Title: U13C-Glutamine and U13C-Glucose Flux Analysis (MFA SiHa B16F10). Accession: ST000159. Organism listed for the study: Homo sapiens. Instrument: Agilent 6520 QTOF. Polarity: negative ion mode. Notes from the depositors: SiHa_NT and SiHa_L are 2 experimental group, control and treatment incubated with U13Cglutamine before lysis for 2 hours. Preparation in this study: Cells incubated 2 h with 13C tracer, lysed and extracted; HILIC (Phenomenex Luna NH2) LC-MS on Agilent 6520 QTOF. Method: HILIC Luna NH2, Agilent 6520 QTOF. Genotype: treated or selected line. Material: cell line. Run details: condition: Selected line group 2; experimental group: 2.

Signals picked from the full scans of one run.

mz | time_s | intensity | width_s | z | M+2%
389.308 | 8 | 1.2e3 | 23 | - | -
325.027 | 14 | 1.5e3 | 9 | - | -
234.924 | 15 | 1.1e3 | 25 | - | -
194.937 | 16 | 2.4e3 | 80 | - | -
235.183 | 21 | 1.1e3 | 14 | - | -
409.243 | 22 | 9.5e2 | 12 | - | -
325.031 | 32 | 1.3e3 | 29 | - | -
270.882 | 33 | 1.1e3 | 9 | - | -
235.180 | 34 | 1.4e3 | 30 | - | -
234.922 | 34 | 1.1e3 | 46 | - | -
326.034 | 38 | 1.2e3 | 8 | - | -
407.157 | 41 | 1.2e3 | 62 | - | -
367.246 | 43 | 1.2e3 | 9 | - | -
442.135 | 45 | 1.3e3 | 56 | - | -
325.028 | 47 | 1.6e3 | 18 | - | -
334.142 | 47 | 9.5e2 | 35 | - | -
367.243 | 48 | 1.4e3 | 51 | - | -
443.130 | 51 | 1.9e3 | 104 | 1 | -
327.026 | 51 | 1.1e3 | 55 | - | -
266.150 | 54 | 1.0e3 | 73 | - | -
274.054 | 55 | 1.0e3 | 32 | - | -
356.995 | 56 | 1.3e3 | 42 | - | -
211.077 | 57 | 2.1e3 | 37 | - | -
325.032 | 59 | 1.7e3 | 25 | - | -
156.948 | 59 | 1.5e3 | 20 | - | -
272.102 | 59 | 1.2e3 | 56 | - | -
235.181 | 59 | 1.2e3 | 79 | - | -
209.068 | 60 | 1.1e3 | 110 | - | -
285.045 | 61 | 1.7e3 | 56 | - | -
249.033 | 62 | 2.2e3 | 22 | - | -
337.899 | 62 | 1.6e3 | 49 | - | -
227.203 | 62 | 1.4e3 | 7 | - | -
600.235 | 62 | 9.3e2 | 30 | - | -
263.006 | 64 | 2.2e3 | 21 | - | -
270.881 | 65 | 1.3e3 | 68 | - | -
138.940 | 65 | 9.3e2 | 51 | - | -
261.057 | 69 | 1.1e3 | 26 | - | -
409.241 | 69 | 1.0e3 | 50 | - | -
386.816 | 69 | 9.5e2 | 58 | - | -
352.855 | 70 | 1.1e3 | 31 | - | -
249.029 | 73 | 2.1e3 | 20 | - | -
288.910 | 74 | 1.2e3 | 14 | - | -
345.096 | 74 | 9.6e2 | 17 | - | -
352.857 | 75 | 1.0e3 | 6 | - | -
635.207 | 75 | 1.0e3 | 26 | - | -
389.305 | 77 | 1.3e3 | 12 | - | -
289.058 | 79 | 2.0e3 | 8 | - | -
325.028 | 81 | 1.7e3 | 25 | - | -
289.061 | 82 | 2.3e3 | 38 | - | -
210.926 | 83 | 2.5e3 | 62 | - | -
465.163 | 83 | 1.8e3 | 28 | - | -
352.855 | 84 | 1.1e3 | 32 | - | -
291.099 | 86 | 1.1e3 | 18 | - | -
409.239 | 87 | 1.1e3 | 26 | - | -
143.105 | 87 | 9.6e2 | 19 | - | -
286.100 | 88 | 1.0e3 | 6 | - | -
635.206 | 90 | 1.1e3 | 36 | - | -
465.155 | 91 | 1.7e3 | 20 | - | -
274.054 | 91 | 9.5e2 | 8 | - | -
212.076 | 92 | 1.1e3 | 72 | - | -
261.057 | 93 | 1.4e3 | 26 | - | -
332.270 | 93 | 1.3e3 | 64 | - | -
234.924 | 93 | 9.3e2 | 22 | - | -
306.075 | 95 | 9.4e2 | 38 | - | -
356.995 | 98 | 1.0e3 | 24 | - | -
263.007 | 99 | 2.0e3 | 33 | - | -
335.902 | 100 | 1.2e3 | 38 | - | -
367.242 | 102 | 1.5e3 | 24 | 1 | 55
389.308 | 103 | 1.7e3 | 82 | - | -
285.045 | 104 | 2.0e3 | 22 | - | -
120.035 | 104 | 1.0e3 | 6 | - | -
193.054 | 105 | 2.4e3 | 125 | - | -
442.135 | 106 | 1.4e3 | 18 | - | -
272.101 | 107 | 1.1e3 | 15 | - | -
286.103 | 107 | 9.9e2 | 20 | - | -
156.947 | 110 | 1.6e3 | 48 | - | -
448.260 | 112 | 1.1e3 | 9 | - | -
290.065 | 112 | 9.7e2 | 26 | - | -
275.106 | 113 | 2.1e3 | 44 | - | -
353.141 | 113 | 9.9e2 | 16 | - | -
291.101 | 114 | 1.6e3 | 20 | - | -
132.937 | 114 | 1.2e3 | 34 | - | -
253.020 | 115 | 2.5e3 | 22 | 1 | 25
326.029 | 115 | 2.2e3 | 13 | - | -
274.053 | 115 | 1.9e3 | 22 | - | -
192.069 | 115 | 1.5e3 | 48 | - | -
327.019 | 115 | 1.5e3 | 9 | - | -
306.070 | 115 | 1.5e3 | 12 | - | -
310.901 | 115 | 1.3e3 | 32 | - | -
233.046 | 116 | 2.1e3 | 20 | - | -
347.095 | 116 | 1.6e3 | 21 | - | -
388.133 | 116 | 1.4e3 | 14 | - | -
138.940 | 116 | 1.1e3 | 22 | - | -
312.986 | 116 | 1.1e3 | 12 | - | -
250.074 | 116 | 1.0e3 | 25 | - | -
175.162 | 116 | 9.3e2 | 95 | - | -
325.022 | 117 | 3.3e3 | 19 | - | -
292.891 | 117 | 3.0e3 | 20 | - | -
345.091 | 117 | 2.4e3 | 22 | - | -
176.982 | 117 | 1.9e3 | 33 | - | -
285.050 | 117 | 1.6e3 | 10 | - | -
361.188 | 117 | 1.3e3 | 17 | - | -
202.054 | 117 | 1.2e3 | 22 | - | -
277.120 | 117 | 1.1e3 | 22 | - | -
249.035 | 118 | 2.8e3 | 25 | - | -
233.924 | 118 | 1.8e3 | 29 | - | -
318.148 | 118 | 1.5e3 | 29 | - | -
449.283 | 118 | 1.1e3 | 12 | - | -
519.321 | 118 | 1.0e3 | 16 | - | -
177.041 | 119 | 1.9e3 | 113 | - | -
432.263 | 119 | 1.5e3 | 36 | - | -
288.068 | 119 | 1.4e3 | 14 | - | -
489.289 | 119 | 1.2e3 | 26 | - | -
339.035 | 119 | 1.2e3 | 20 | - | -
329.093 | 119 | 1.1e3 | 83 | - | -
390.126 | 119 | 1.1e3 | 9 | - | -
377.188 | 119 | 9.7e2 | 17 | - | -
141.017 | 120 | 2.6e3 | 35 | - | -
306.075 | 120 | 1.4e3 | 22 | - | -
334.143 | 120 | 1.2e3 | 24 | - | -
1030.014 | 120 | 1.1e3 | 16 | - | -
691.972 | 120 | 1.0e3 | 6 | - | -
276.048 | 120 | 9.9e2 | 10 | - | -
173.076 | 120 | 9.8e2 | 34 | - | -
288.909 | 121 | 1.5e3 | 32 | - | -
304.062 | 122 | 1.6e3 | 30 | - | -
433.290 | 122 | 1.6e3 | 10 | - | -
263.005 | 122 | 1.1e3 | 17 | - | -
417.073 | 123 | 2.8e3 | 6 | - | -
233.049 | 123 | 1.7e3 | 14 | - | -
447.271 | 123 | 1.6e3 | 15 | - | -
331.105 | 123 | 1.5e3 | 20 | - | -
285.047 | 123 | 1.3e3 | 7 | - | -
61.989 | 123 | 1.2e3 | 26 | - | -
448.266 | 123 | 1.1e3 | 20 | - | -
330.081 | 123 | 9.7e2 | 14 | - | -
446.203 | 124 | 1.8e3 | 9 | - | -
263.101 | 125 | 1.8e3 | 13 | - | -
246.939 | 125 | 1.3e3 | 19 | - | -
388.142 | 125 | 9.3e2 | 8 | - | -
234.923 | 126 | 1.5e3 | 25 | - | -
459.288 | 127 | 1.1e3 | 13 | - | -
581.358 | 127 | 9.4e2 | 9 | - | -
156.948 | 128 | 2.2e3 | 23 | - | -
475.296 | 128 | 1.4e3 | 36 | - | -
404.230 | 128 | 1.1e3 | 30 | - | -
449.290 | 129 | 1.3e3 | 9 | - | -
254.959 | 129 | 1.2e3 | 24 | - | -
459.301 | 129 | 1.2e3 | 17 | - | -
334.140 | 129 | 1.1e3 | 9 | - | -
449.282 | 130 | 1.0e3 | 12 | - | -
174.058 | 131 | 2.1e3 | 42 | - | -
263.098 | 131 | 1.7e3 | 19 | - | -
461.291 | 131 | 1.5e3 | 15 | - | -
233.046 | 131 | 1.3e3 | 7 | - | -
556.326 | 132 | 1.0e3 | 9 | - | -
442.142 | 133 | 1.0e3 | 19 | - | -
581.364 | 134 | 1.1e3 | 18 | - | -
554.339 | 134 | 1.0e3 | 18 | - | -
416.270 | 135 | 2.0e3 | 34 | - | -
447.269 | 135 | 1.6e3 | 9 | - | -
422.326 | 135 | 1.5e3 | 24 | 1 | -
463.295 | 135 | 1.4e3 | 9 | - | -
417.302 | 135 | 1.1e3 | 7 | - | -
261.124 | 135 | 1.1e3 | 9 | - | -
304.167 | 135 | 1.0e3 | 20 | - | -
170.027 | 135 | 9.3e2 | 21 | - | -
449.176 | 135 | 9.3e2 | 13 | - | -
695.316 | 136 | 1.6e3 | 30 | - | -
194.939 | 137 | 2.4e3 | 45 | - | -
413.204 | 137 | 1.5e3 | 24 | - | -
176.930 | 137 | 1.0e3 | 57 | - | -
426.284 | 137 | 9.6e2 | 11 | - | -
556.329 | 137 | 9.5e2 | 13 | - | -
437.288 | 138 | 1.7e3 | 22 | - | -
461.291 | 138 | 1.7e3 | 12 | - | -
281.052 | 138 | 1.6e3 | 23 | - | -
695.310 | 138 | 1.5e3 | 13 | 1 | 48
206.162 | 138 | 1.5e3 | 30 | - | -
217.036 | 138 | 1.2e3 | 12 | - | -
405.302 | 139 | 1.8e3 | 12 | - | -
447.276 | 139 | 1.6e3 | 11 | - | -
421.148 | 139 | 9.9e2 | 6 | - | -
153.093 | 140 | 1.2e3 | 13 | - | -
199.169 | 140 | 1.1e3 | 20 | - | -
152.931 | 141 | 1.5e3 | 29 | - | -
473.377 | 142 | 1.2e3 | 6 | - | -
447.197 | 142 | 1.1e3 | 16 | - | -
150.934 | 143 | 2.2e3 | 24 | - | -
345.282 | 143 | 2.1e3 | 20 | - | -
210.917 | 143 | 1.3e3 | 8 | - | -
684.593 | 143 | 1.2e3 | 13 | - | -
421.153 | 143 | 1.1e3 | 9 | - | -
144.045 | 144 | 1.0e3 | 19 | - | -
793.308 | 145 | 1.9e3 | 20 | 1 | 42
123.011 | 145 | 1.8e3 | 24 | - | -
673.251 | 145 | 1.0e3 | 21 | - | -
171.136 | 146 | 1.3e3 | 33 | - | -
713.599 | 146 | 1.1e3 | 10 | 1 | -
263.257 | 146 | 9.5e2 | 10 | - | -
405.302 | 147 | 3.2e3 | 12 | 1 | -
625.503 | 147 | 2.9e3 | 16 | 1 | 38
253.217 | 147 | 2.8e3 | 15 | - | -
282.251 | 147 | 1.8e3 | 16 | - | -
336.327 | 147 | 1.7e3 | 14 | - | -
227.201 | 147 | 1.7e3 | 45 | - | -
716.600 | 147 | 1.5e3 | 16 | - | -
630.529 | 147 | 1.3e3 | 15 | 1 | -
402.331 | 147 | 1.2e3 | 11 | - | -
717.590 | 147 | 1.1e3 | 16 | - | -
651.520 | 148 | 3.2e3 | 16 | 1 | -
401.326 | 148 | 2.6e3 | 16 | 1 | -
477.353 | 148 | 2.5e3 | 15 | - | -
473.384 | 148 | 2.1e3 | 12 | 1 | -
259.113 | 148 | 1.6e3 | 47 | - | -
388.815 | 148 | 1.5e3 | 30 | - | -
675.517 | 148 | 1.1e3 | 9 | 1 | -
705.557 | 148 | 1.1e3 | 13 | - | -
683.560 | 148 | 1.0e3 | 18 | - | -
703.572 | 149 | 2.0e3 | 16 | - | -
682.570 | 149 | 1.7e3 | 18 | - | -
680.550 | 149 | 1.7e3 | 22 | - | -
386.818 | 149 | 1.5e3 | 25 | - | -
390.812 | 149 | 1.0e3 | 29 | - | -
350.853 | 149 | 9.8e2 | 19 | - | -
611.360 | 150 | 3.1e3 | 10 | 1 | -
479.176 | 150 | 2.8e3 | 14 | 1 | -
389.304 | 150 | 2.5e3 | 29 | - | -
403.308 | 150 | 1.4e3 | 16 | - | -
354.852 | 150 | 1.4e3 | 25 | - | -
221.152 | 150 | 1.3e3 | 20 | - | -
553.192 | 150 | 1.1e3 | 14 | - | -
433.141 | 150 | 1.1e3 | 15 | - | -
359.122 | 151 | 3.0e3 | 13 | - | -
552.345 | 151 | 2.9e3 | 18 | - | -
533.391 | 151 | 2.8e3 | 8 | 1 | 30
225.027 | 151 | 2.7e3 | 12 | - | -
199.093 | 151 | 2.6e3 | 24 | - | -
715.596 | 151 | 2.5e3 | 15 | - | -
156.946 | 151 | 2.0e3 | 23 | - | -
177.041 | 151 | 1.5e3 | 4 | - | -
254.904 | 151 | 1.0e3 | 17 | - | -
727.993 | 151 | 9.8e2 | 13 | - | -
775.612 | 151 | 9.7e2 | 16 | - | -
211.128 | 152 | 2.9e3 | 9 | - | -
168.962 | 152 | 2.0e3 | 29 | - | -
646.609 | 152 | 1.7e3 | 9 | 1 | -
281.105 | 152 | 1.7e3 | 22 | - | -
684.588 | 152 | 1.6e3 | 20 | - | -
352.855 | 152 | 1.4e3 | 27 | - | -
645.535 | 152 | 1.2e3 | 7 | - | -
940.002 | 152 | 1.1e3 | 9 | - | -
629.495 | 152 | 1.1e3 | 8 | - | -
155.063 | 152 | 1.1e3 | 15 | - | -
247.049 | 152 | 1.0e3 | 9 | - | -
681.539 | 152 | 1.0e3 | 20 | - | -
474.381 | 152 | 1.0e3 | 5 | - | -
686.599 | 152 | 1.0e3 | 28 | - | -
409.304 | 152 | 9.6e2 | 6 | - | -
648.619 | 152 | 9.4e2 | 19 | - | -
958.972 | 152 | 9.3e2 | 45 | - | -
167.058 | 153 | 2.9e3 | 10 | - | -
443.131 | 153 | 2.8e3 | 16 | 1 | -
292.890 | 153 | 2.5e3 | 4 | - | -
997.013 | 153 | 2.2e3 | 34 | - | -
409.241 | 153 | 2.0e3 | 6 | 1 | -
367.241 | 153 | 1.9e3 | 11 | - | -
553.342 | 153 | 1.8e3 | 16 | - | -
151.060 | 153 | 1.5e3 | 21 | - | -
310.901 | 153 | 1.4e3 | 6 | - | -
185.080 | 153 | 1.3e3 | 21 | - | -
174.054 | 153 | 1.3e3 | 11 | - | -
115.076 | 153 | 9.4e2 | 26 | - | -
212.078 | 154 | 2.4e3 | 13 | - | -
125.036 | 154 | 2.2e3 | 13 | - | -
466.162 | 154 | 1.8e3 | 8 | - | -
227.032 | 154 | 1.0e3 | 9 | - | -
212.080 | 155 | 2.9e3 | 15 | - | -
315.202 | 155 | 1.7e3 | 13 | - | -
333.146 | 155 | 1.1e3 | 10 | - | -
317.097 | 155 | 1.0e3 | 9 | - | -
92.032 | 155 | 1.0e3 | 10 | - | -
278.177 | 155 | 9.4e2 | 6 | - | -
442.135 | 156 | 2.3e3 | 15 | - | -
393.287 | 156 | 1.2e3 | 18 | - | -
519.109 | 156 | 1.1e3 | 16 | - | -
558.350 | 157 | 1.4e3 | 17 | - | -
602.342 | 157 | 1.4e3 | 17 | - | -
194.082 | 157 | 1.1e3 | 12 | - | -
939.998 | 158 | 9.8e2 | 18 | - | -
121.041 | 158 | 9.3e2 | 7 | - | -
293.055 | 159 | 2.8e3 | 16 | - | -
559.342 | 159 | 1.7e3 | 13 | 1 | -
134.046 | 159 | 1.7e3 | 18 | - | -
564.360 | 159 | 1.5e3 | 14 | - | -
278.172 | 159 | 1.2e3 | 4 | - | -
435.251 | 159 | 1.0e3 | 10 | - | -
557.350 | 160 | 3.1e3 | 17 | - | -
392.291 | 160 | 3.0e3 | 32 | - | -
556.333 | 160 | 2.8e3 | 16 | - | -
492.344 | 160 | 2.6e3 | 14 | 1 | 67
538.350 | 160 | 2.5e3 | 14 | - | -
540.355 | 160 | 1.9e3 | 13 | - | -
584.365 | 160 | 1.8e3 | 13 | - | -
635.207 | 160 | 1.4e3 | 56 | - | -
258.920 | 160 | 1.0e3 | 35 | - | -
583.370 | 161 | 3.3e3 | 15 | - | -
566.379 | 161 | 2.9e3 | 17 | 1 | 46
199.095 | 161 | 1.4e3 | 9 | - | -
585.364 | 161 | 1.3e3 | 17 | - | -
176.983 | 161 | 1.1e3 | 37 | - | -
994.936 | 162 | 1.2e3 | 19 | - | -
806.212 | 163 | 1.5e3 | 14 | 1 | -
194.079 | 163 | 1.2e3 | 14 | - | -
295.047 | 163 | 1.2e3 | 16 | - | -
167.063 | 164 | 2.2e3 | 17 | - | -
451.152 | 165 | 1.4e3 | 17 | - | -
255.088 | 165 | 1.2e3 | 41 | - | -
164.035 | 165 | 1.0e3 | 14 | - | -
466.175 | 165 | 9.6e2 | 12 | - | -
227.081 | 166 | 1.1e3 | 12 | - | -
281.054 | 167 | 3.2e3 | 20 | - | -
245.077 | 167 | 2.8e3 | 39 | - | -
336.901 | 168 | 9.6e2 | 4 | - | -
208.071 | 169 | 1.8e3 | 54 | - | -
361.007 | 169 | 1.6e3 | 25 | - | -
285.044 | 169 | 1.5e3 | 18 | - | -
247.047 | 170 | 1.8e3 | 9 | - | -
217.034 | 171 | 2.7e3 | 19 | - | -
290.058 | 171 | 1.1e3 | 78 | - | -
266.151 | 171 | 1.1e3 | 11 | - | -
210.918 | 171 | 9.4e2 | 15 | - | -
283.040 | 172 | 2.3e3 | 20 | - | -
199.092 | 172 | 1.4e3 | 34 | - | -
288.059 | 172 | 1.2e3 | 12 | - | -
465.157 | 173 | 1.6e3 | 10 | - | -
209.069 | 173 | 9.4e2 | 48 | - | -
217.037 | 175 | 2.8e3 | 22 | - | -
422.320 | 175 | 2.1e3 | 19 | - | -
441.136 | 175 | 1.7e3 | 21 | - | -
377.270 | 175 | 1.2e3 | 11 | - | -
588.439 | 176 | 1.8e3 | 21 | - | -
489.278 | 177 | 2.1e3 | 17 | 1 | -
839.498 | 177 | 1.2e3 | 11 | - | -
212.078 | 177 | 1.1e3 | 23 | - | -
399.118 | 177 | 9.8e2 | 15 | - | -
112.051 | 178 | 1.3e3 | 35 | - | -
659.509 | 178 | 1.1e3 | 18 | 1 | -
349.244 | 178 | 1.0e3 | 12 | - | -
263.097 | 179 | 2.2e3 | 46 | - | -
349.238 | 179 | 1.4e3 | 10 | - | -
709.509 | 179 | 9.8e2 | 11 | - | -
842.510 | 180 | 1.6e3 | 16 | - | -
765.574 | 180 | 1.2e3 | 9 | - | -
177.042 | 181 | 1.1e3 | 22 | - | -
433.140 | 182 | 1.8e3 | 16 | - | -
425.259 | 182 | 1.2e3 | 16 | - | -
399.113 | 182 | 9.8e2 | 9 | - | -
720.527 | 182 | 9.4e2 | 24 | - | -
451.309 | 182 | 9.4e2 | 15 | - | -
614.454 | 183 | 3.3e3 | 22 | 1 | -
843.517 | 183 | 2.3e3 | 19 | 1 | -
321.210 | 183 | 1.5e3 | 15 | - | -
745.547 | 183 | 1.1e3 | 19 | - | -
841.509 | 184 | 2.3e3 | 20 | - | -
281.106 | 184 | 1.9e3 | 24 | - | -
307.192 | 184 | 1.1e3 | 19 | - | -
792.503 | 184 | 1.1e3 | 10 | - | -
222.048 | 184 | 1.1e3 | 12 | - | -
791.490 | 185 | 1.9e3 | 21 | - | -
685.527 | 185 | 1.8e3 | 23 | 1 | -
818.524 | 185 | 1.6e3 | 10 | - | -
259.111 | 185 | 1.5e3 | 21 | - | -
817.504 | 186 | 2.7e3 | 19 | - | -
250.144 | 187 | 2.1e3 | 9 | - | -
337.205 | 187 | 1.8e3 | 16 | - | -
441.253 | 187 | 1.8e3 | 18 | - | -
353.201 | 188 | 3.1e3 | 18 | - | -
793.504 | 188 | 2.8e3 | 21 | - | -
397.227 | 188 | 2.0e3 | 16 | - | -
368.976 | 188 | 9.4e2 | 5 | - | -
774.571 | 189 | 2.3e3 | 18 | - | -
389.310 | 189 | 1.2e3 | 21 | - | -
792.496 | 189 | 1.1e3 | 7 | - | -
177.041 | 189 | 1.1e3 | 53 | - | -
407.156 | 189 | 9.8e2 | 22 | - | -
845.529 | 190 | 2.2e3 | 23 | 1 | -
847.540 | 190 | 1.5e3 | 33 | 1 | -
294.180 | 190 | 1.5e3 | 14 | - | -
662.842 | 190 | 1.4e3 | 12 | - | -
285.046 | 190 | 1.4e3 | 14 | - | -
799.524 | 190 | 1.2e3 | 10 | - | -
529.305 | 190 | 1.2e3 | 18 | - | -
485.280 | 190 | 1.1e3 | 12 | 1 | -
463.294 | 191 | 2.2e3 | 17 | - | -
526.293 | 191 | 1.8e3 | 18 | 1 | -
288.054 | 191 | 1.7e3 | 16 | - | -
798.528 | 191 | 1.3e3 | 13 | - | -
794.507 | 192 | 1.9e3 | 24 | - | -
660.847 | 192 | 1.8e3 | 10 | - | -
